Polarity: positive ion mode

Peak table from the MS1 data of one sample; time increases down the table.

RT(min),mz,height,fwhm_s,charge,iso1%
12.84,182.964,2.4e1,8,-,-
12.84,112.515,2.2e1,4,-,-
12.85,140.995,3.4e1,22,-,-
12.86,143.959,4.2e1,4,-,-
12.87,340.360,4.8e1,3,-,-
12.89,489.262,3.3e1,13,-,-
12.89,115.965,3.3e1,56,-,-
12.89,548.375,2.6e1,5,-,-
12.90,223.989,2.2e1,4,-,-
12.91,113.015,3.0e1,21,-,-
12.92,546.332,7.4e1,6,-,-
12.93,580.316,4.6e1,5,-,-
12.94,473.267,5.0e1,8,-,-
12.94,563.197,3.1e1,5,1,32
12.94,112.516,2.2e1,14,-,-
12.95,491.275,5.8e1,9,-,-
12.95,113.967,2.2e1,5,-,-
12.95,812.463,5.4e1,10,-,-
12.95,898.487,2.7e1,3,-,-
12.96,546.323,7.6e1,8,-,-
12.96,927.434,3.7e1,6,-,-
12.96,892.536,2.7e1,3,-,-
12.96,839.495,2.3e1,7,-,-
12.97,510.355,6.8e1,5,-,-
12.97,464.214,3.0e1,4,-,-
12.98,588.362,6.7e1,12,1,38
12.98,465.717,5.5e1,4,-,-
12.98,271.085,4.9e1,12,-,-
12.98,565.208,4.3e1,10,-,-
12.98,533.410,3.7e1,4,-,-
12.98,719.867,3.3e1,4,-,-
12.98,158.960,2.6e1,5,-,-
12.98,492.287,2.4e1,9,-,-
12.99,855.504,2.3e1,5,-,-
12.99,273.082,2.3e1,7,-,-
13.00,829.439,3.1e1,5,-,-
13.01,143.960,3.2e1,9,-,-
13.01,473.161,2.3e1,8,-,-
13.02,829.455,3.2e1,3,-,-
13.03,473.270,4.8e1,5,1,38
13.03,503.271,2.7e1,5,-,-
13.04,719.356,4.5e1,9,2,55
13.05,551.418,2.4e1,6,-,-
13.06,545.385,9.4e1,8,-,-
13.06,742.469,3.8e1,3,-,-
13.06,141.985,2.7e1,12,-,-
13.06,828.437,2.6e1,4,-,-
13.06,771.449,2.1e1,5,-,-
13.06,464.218,4.9e1,9,2,42
13.06,927.434,4.8e1,4,-,-
13.06,929.438,3.5e1,7,-,-
13.06,900.469,2.9e1,5,-,-
13.07,901.477,7.7e1,5,2,97
13.07,595.299,6.4e1,12,-,-
13.07,975.441,3.4e1,7,-,-
13.07,830.438,2.6e1,6,-,-
13.07,903.982,2.1e1,6,-,-
13.08,693.452,9.2e1,9,-,-
13.08,335.259,8.0e1,18,-,-
13.08,271.191,5.1e1,7,1,30
13.08,335.151,3.3e1,10,-,-
13.09,926.432,5.9e1,11,-,-
13.09,813.457,2.9e1,10,-,-
13.09,261.226,2.6e1,3,-,-
13.09,930.446,2.4e1,3,1,69
13.11,748.442,2.4e1,6,-,-
13.11,158.962,2.3e1,4,-,-
13.12,353.269,9.9e1,11,-,-
13.12,340.358,3.0e1,7,-,-
13.13,874.532,6.5e1,3,-,-
13.13,839.483,2.3e1,3,-,-
13.14,682.343,2.4e1,8,-,-
13.14,182.966,2.2e1,10,-,-
13.16,749.411,2.3e1,3,-,-
13.17,897.508,4.8e1,4,-,-
13.17,682.848,2.1e1,5,-,-
13.17,926.438,3.0e1,2,-,-
13.18,869.481,3.3e1,4,-,-
13.18,493.162,3.3e1,6,-,-
13.21,418.244,3.7e1,14,-,-
13.22,458.235,3.1e1,10,-,-
13.22,839.486,2.5e1,5,-,-
13.23,243.886,2.9e1,7,-,-
13.25,263.238,5.1e1,15,-,-
13.25,184.988,4.6e1,5,-,-
13.25,143.959,4.3e1,15,-,-
13.25,243.882,2.9e1,6,-,-
13.27,143.962,4.2e1,14,-,-
13.28,493.170,4.0e1,11,-,-
13.28,435.249,8.0e1,15,-,-
13.28,491.171,7.1e1,13,-,-
13.28,869.499,4.3e1,6,-,-
13.28,140.998,3.0e1,5,-,-
13.29,869.487,3.5e1,4,-,-
13.33,184.985,4.6e1,14,-,-
13.34,545.387,2.9e1,4,-,-
13.35,335.257,2.7e1,12,-,-
13.36,139.989,6.3e1,27,-,-
13.36,261.222,2.7e1,9,-,-
13.38,243.887,2.3e1,5,-,-
13.39,302.976,4.7e1,2,-,-
13.39,140.995,3.0e1,9,-,-
13.40,141.985,3.7e1,7,-,-
13.40,537.194,3.3e1,6,-,-
13.41,473.261,4.3e1,2,-,-
13.41,354.270,2.3e1,3,-,-
13.43,779.456,3.4e1,11,-,-
13.44,184.987,4.2e1,5,-,-
13.45,302.981,8.7e1,4,-,-
13.45,538.193,2.2e1,7,-,-
13.45,143.958,3.9e1,4,-,-
13.46,541.189,7.3e1,6,-,-
13.47,473.268,5.6e1,3,-,-
13.47,338.283,3.5e1,6,-,-
13.48,140.996,2.7e1,13,-,-
13.49,540.196,6.1e1,7,-,-
13.50,141.983,4.5e1,4,-,-
13.51,491.275,8.7e1,19,-,-
13.51,511.229,4.7e1,6,-,-
13.51,685.128,2.2e1,8,-,-
13.51,617.418,2.1e1,4,-,-
13.52,484.276,4.9e1,5,1,27
13.52,530.392,2.8e1,6,-,-
13.52,512.227,2.6e1,7,-,-
13.53,529.381,7.2e1,5,-,-
13.53,531.264,3.8e1,12,-,-
13.53,1019.446,3.2e1,7,-,-
13.53,464.210,3.1e1,8,-,-
13.54,290.605,6.1e1,10,-,-
13.54,1022.464,4.7e1,7,-,-
13.54,991.547,4.5e1,8,1,61
13.54,641.110,2.1e1,9,-,-
13.55,888.528,3.4e1,8,-,-
13.55,184.983,3.3e1,3,-,-
13.55,291.606,3.0e1,7,2,40
13.55,300.977,2.9e1,11,-,-
13.55,895.468,2.9e1,8,-,-
13.55,1121.377,2.3e1,10,-,-
13.55,1503.687,2.1e1,5,-,-
13.56,473.270,6.5e1,5,-,-
13.56,580.201,2.2e1,12,-,-
13.56,1024.447,3.1e1,7,-,-
13.57,304.971,5.3e1,11,-,-
13.57,538.187,4.4e1,8,-,-
13.57,184.989,4.2e1,5,-,-
13.57,839.493,3.0e1,7,-,-
13.58,509.287,7.1e1,19,-,-
13.58,290.609,7.0e1,14,-,-
13.58,537.189,6.2e1,18,-,-
13.58,713.200,3.8e1,14,-,-
13.59,578.197,4.7e1,13,-,-
13.59,1504.726,2.7e1,4,-,-
13.59,1018.463,2.3e1,13,-,-
13.59,781.312,2.1e1,5,1,71
13.60,991.564,5.6e1,6,-,-
13.60,947.528,5.2e1,8,-,-
13.60,270.596,3.2e1,13,-,-
13.60,291.107,2.5e1,9,-,-
13.60,565.196,2.1e1,6,-,-
13.61,473.263,7.4e1,7,-,-
13.61,141.986,3.3e1,4,-,-
13.61,973.448,2.9e1,4,-,-
13.61,540.684,2.6e1,9,-,-
13.61,711.204,6.9e1,15,1,32
13.61,512.225,5.0e1,6,-,-
13.61,542.190,4.1e1,7,-,-
13.61,528.324,3.9e1,5,-,-
13.61,1503.716,3.4e1,5,-,-
13.61,633.412,3.0e1,11,-,-
13.61,1505.715,2.5e1,4,-,-
13.62,917.512,6.9e1,21,1,67
13.62,271.094,5.3e1,14,-,-
13.62,536.192,3.7e1,9,-,-
13.62,616.408,2.7e1,4,-,-
13.62,1013.531,2.2e1,13,-,-
13.63,540.187,8.7e1,9,-,-
13.63,511.222,6.7e1,13,-,-
13.63,948.526,3.5e1,10,-,-
13.63,989.541,2.9e1,4,-,-
13.64,511.228,6.4e1,6,-,-
13.64,304.974,5.6e1,11,-,-
13.64,313.262,5.3e1,16,-,-
13.65,578.184,4.2e1,7,-,-
13.65,263.235,3.6e1,3,-,-
13.65,534.284,2.9e1,6,-,-
13.65,113.014,2.3e1,17,-,-
13.67,115.965,2.9e1,26,-,-
13.68,333.133,2.7e1,2,-,-
13.68,300.973,2.5e1,6,-,-
13.69,277.216,6.2e1,9,-,-
13.71,607.249,6.6e1,7,1,35
13.71,537.187,3.2e1,4,-,-
13.72,376.318,2.4e1,9,-,-
13.72,691.409,3.0e1,10,-,-
13.72,186.975,2.7e1,8,-,-
13.72,223.988,2.6e1,10,-,-
13.73,336.326,7.5e1,10,-,-
13.74,457.228,3.8e1,7,-,-
13.74,742.480,3.4e1,3,-,-
13.74,563.391,3.2e1,4,-,-
